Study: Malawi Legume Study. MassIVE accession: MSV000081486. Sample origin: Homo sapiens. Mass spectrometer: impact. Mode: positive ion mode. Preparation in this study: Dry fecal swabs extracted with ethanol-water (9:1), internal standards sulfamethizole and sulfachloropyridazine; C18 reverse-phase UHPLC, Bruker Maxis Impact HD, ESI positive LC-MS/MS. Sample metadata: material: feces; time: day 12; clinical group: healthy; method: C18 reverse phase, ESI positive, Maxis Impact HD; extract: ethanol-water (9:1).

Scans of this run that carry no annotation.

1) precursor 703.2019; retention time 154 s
{"data": [[162.0558,100],[163.0603,17],[182.9942,8],[190.0516,29],[191.0464,13],[283.0920,8],[316.0822,12],[352.1024,26],[353.0885,11],[496.0471,8],[506.3743,12],[528.1261,8],[544.7567,9],[548.5392,9],[638.4573,9],[643.9945,9],[645.0229,13],[703.1985,38]]}

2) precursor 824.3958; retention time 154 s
{"data": [[138.0534,88],[144.0649,12],[168.0637,31],[186.0748,17],[199.1098,14],[204.0876,100],[313.1903,12],[315.2077,12],[334.1291,12],[366.1357,54],[369.1469,12],[399.0544,14],[545.2941,56],[546.2930,18],[619.2343,12],[703.1965,13],[743.8746,13],[771.4683,20]]}

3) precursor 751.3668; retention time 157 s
{"data": [[126.0546,8],[138.0549,66],[144.0601,13],[168.0629,46],[171.1104,9],[181.0955,15],[186.0740,24],[199.1090,17],[204.0868,62],[205.0921,8],[294.1834,13],[366.1014,11],[366.1395,100],[367.1456,9],[524.9822,9],[545.2906,27],[670.3439,14],[751.3774,8]]}

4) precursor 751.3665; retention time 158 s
{"data": [[91.0387,25],[126.0536,16],[138.0548,72],[144.0671,20],[168.0663,58],[186.0704,17],[204.0851,66],[205.0888,13],[366.1400,100],[367.1499,36],[406.8938,11],[425.2970,13],[427.2418,11],[510.5703,11],[545.2877,36],[546.3090,11],[670.3297,18],[751.3644,12]]}

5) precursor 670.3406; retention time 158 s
{"data": [[81.0881,14],[137.0611,10],[168.0635,21],[186.0784,29],[204.0859,100],[224.1920,13],[227.1795,10],[312.1757,12],[425.2886,10],[426.2369,11],[529.1705,16],[545.3063,14],[558.0255,11],[565.3986,10],[585.0482,13],[602.1166,14],[619.6470,14],[622.0383,14]]}

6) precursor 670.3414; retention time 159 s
{"data": [[126.0545,18],[138.0565,35],[181.0959,15],[204.0855,100],[217.0852,9],[284.1929,9],[301.0501,9],[341.2290,11],[410.5062,9],[484.6859,11],[508.0194,11],[528.2819,10],[540.6654,11],[541.1240,11],[545.2966,15],[546.9276,9],[560.9068,13],[606.6057,9]]}

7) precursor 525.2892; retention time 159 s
{"data": [[86.0956,6],[147.0424,10],[148.1051,7],[150.0566,8],[177.0177,6],[206.1034,6],[275.1076,6],[304.6915,10],[312.0709,7],[312.1850,7],[324.0334,7],[343.3856,6],[409.2441,16],[481.2522,6],[506.0276,6],[522.3279,16],[523.3362,10],[525.2906,100]]}

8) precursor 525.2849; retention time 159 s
{"data": [[75.0416,7],[101.1055,7],[147.0486,9],[167.0376,8],[211.1241,9],[222.0905,8],[258.0280,9],[270.1125,7],[281.0215,7],[314.0935,8],[461.3858,7],[496.2216,9],[507.4081,7],[513.7129,7],[522.2969,7],[522.3407,14],[523.3287,11],[525.2895,100]]}

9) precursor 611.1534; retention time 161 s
{"data": [[206.9500,9],[263.0900,9],[279.8607,9],[296.0367,9],[303.0504,100],[304.0157,10],[304.0507,22],[305.0634,14],[320.2388,10],[323.1325,9],[367.0091,10],[400.1945,8],[446.2866,10],[464.9575,9],[476.2550,9],[537.8958,9],[541.0517,9],[554.9896,9]]}

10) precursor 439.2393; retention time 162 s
{"data": [[119.0471,5],[147.0441,66],[201.0510,5],[204.1030,45],[205.1060,12],[221.1264,14],[245.1534,7],[256.0604,4],[263.0729,5],[274.1910,11],[275.1706,18],[292.1662,10],[292.2021,100],[293.2072,22],[294.2149,5],[421.2123,7],[422.1060,6],[439.2439,60]]}

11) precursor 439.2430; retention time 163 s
{"data": [[119.0483,15],[147.0434,100],[148.0470,9],[201.0531,11],[203.1163,11],[204.1015,57],[205.1068,8],[221.1251,8],[256.0674,10],[274.1898,7],[275.1774,13],[292.2015,80],[293.2063,12],[294.2142,7],[323.0955,19],[421.2148,12],[422.1623,12],[439.2430,47]]}

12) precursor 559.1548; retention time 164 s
{"data": [[109.0255,9],[162.0547,100],[163.0568,19],[190.0481,24],[208.0630,69],[209.0628,14],[264.0213,11],[316.0900,9],[318.1111,10],[334.1008,38],[352.0977,30],[382.0889,9],[418.3500,9],[470.2542,10],[475.2520,9],[503.5746,11],[536.1080,12],[559.1475,16]]}
